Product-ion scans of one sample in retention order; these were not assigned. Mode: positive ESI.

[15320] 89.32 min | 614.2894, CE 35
masses: [595.6512, 596.6484, 553.6442, 539.6687, 597.4792, 483.2991, 267.2288, 537.5897, 583.3931, 521.3329, 578.4391, 586.1809, 388.2325, 490.5338, 579.3021, 381.3442, 409.3616, 541.3199, 590.9949, 323.3170, 448.9633, 353.3807, 239.0426, 567.6251, 361.4062, 467.6520, 291.2704, 564.2935]
heights: [1000, 279, 210, 192, 187, 169, 167, 164, 149, 128, 128, 122, 120, 120, 118, 112, 110, 109, 104, 102, 98, 97, 90, 86, 82, 79, 78, 76]

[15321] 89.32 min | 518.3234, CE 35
masses: [459.3859, 500.4250, 499.3776]
heights: [1000, 45, 42]

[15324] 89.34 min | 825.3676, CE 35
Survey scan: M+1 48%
masses: [271.1172, 693.3474, 694.4537, 272.0947]
heights: [1000, 571, 133, 94]

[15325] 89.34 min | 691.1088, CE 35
masses: [491.4252, 441.3776, 672.5466, 673.6415, 655.4138, 529.6536, 678.7131, 270.2025]
heights: [1000, 374, 173, 95, 50, 49, 49, 46]

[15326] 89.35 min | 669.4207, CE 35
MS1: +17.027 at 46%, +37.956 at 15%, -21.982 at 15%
masses: [651.8751, 599.7684, 549.9714, 652.6873, 485.3745, 557.5296, 646.9366, 518.3862, 611.5848, 340.3942, 634.3364, 642.6893, 545.4975, 435.2278, 442.3002, 331.6884, 570.9048, 257.2449, 540.7968, 419.4836, 643.4315, 494.2726, 359.2502, 544.6508, 431.3662, 346.8488, 425.2021, 626.3548]
heights: [1000, 610, 344, 335, 330, 296, 268, 219, 219, 218, 217, 209, 198, 194, 189, 185, 182, 180, 172, 170, 170, 168, 167, 165, 152, 151, 148, 137]

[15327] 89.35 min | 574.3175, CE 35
masses: [262.0631, 556.4503, 555.4864, 182.0664, 185.0171, 244.0834, 313.3784, 557.4385, 489.1660]
heights: [1000, 257, 145, 117, 99, 74, 55, 50, 48]

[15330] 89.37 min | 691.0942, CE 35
masses: [491.4610, 441.3333, 672.5399, 673.5963, 631.4227, 556.3541, 507.5473]
heights: [1000, 338, 222, 131, 59, 55, 52]

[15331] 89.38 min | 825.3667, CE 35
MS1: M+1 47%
masses: [271.0751, 694.4017, 272.0560, 693.7797, 695.3765, 273.1361, 676.5302]
heights: [1000, 698, 600, 299, 299, 106, 43]

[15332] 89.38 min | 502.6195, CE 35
masses: [484.3614, 485.3120, 410.2860, 442.2608, 443.4377, 404.3427, 470.5614, 352.3357, 216.1518, 335.2529, 466.7071, 333.4101, 424.3343, 336.3564, 459.3081, 340.0131, 234.9226, 374.0557, 322.3068, 453.2473, 439.1982, 270.3326, 262.7536, 428.2719, 436.3572, 182.9727, 382.6829, 444.3474]
heights: [1000, 583, 415, 323, 320, 292, 275, 223, 220, 215, 215, 162, 161, 158, 156, 151, 147, 146, 144, 143, 143, 143, 129, 127, 125, 119, 117, 112]

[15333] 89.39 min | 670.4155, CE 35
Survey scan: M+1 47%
masses: [652.5160, 597.4533, 651.5842, 611.4991, 419.3013, 529.3952, 586.6083, 601.5444, 283.1798, 526.5908, 625.4708, 257.1723, 514.3612, 331.2233, 636.6859, 560.7309, 462.2476, 558.3487, 435.4991, 570.7676, 660.9800, 619.2095, 599.4385, 595.3898, 473.5491, 413.8148, 338.2898, 633.6855]
heights: [1000, 475, 456, 369, 322, 305, 275, 244, 242, 226, 201, 190, 186, 179, 178, 169, 163, 156, 154, 149, 146, 141, 140, 139, 138, 131, 131, 130]

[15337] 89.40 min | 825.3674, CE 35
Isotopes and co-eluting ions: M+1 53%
masses: [271.0696, 272.0997, 694.3464, 695.4115, 693.5955, 273.0857, 676.5117]
heights: [1000, 665, 644, 252, 172, 79, 53]

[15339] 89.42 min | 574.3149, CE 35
masses: [262.0513, 556.3880, 555.4366, 182.0087, 244.1143, 184.8810, 489.0961, 389.3750]
heights: [1000, 299, 129, 98, 96, 64, 58, 48]

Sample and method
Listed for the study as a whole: Petroselinum crispum, blank sample
Instrument: LTQ-FT (Thermo Fisher Scientific)
This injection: tissue: shoot; treatment: cultivation shelf grown; cultivar: Paramount; organism: Petroselinum crispum
Data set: LC-MS analysis of parsley
Repository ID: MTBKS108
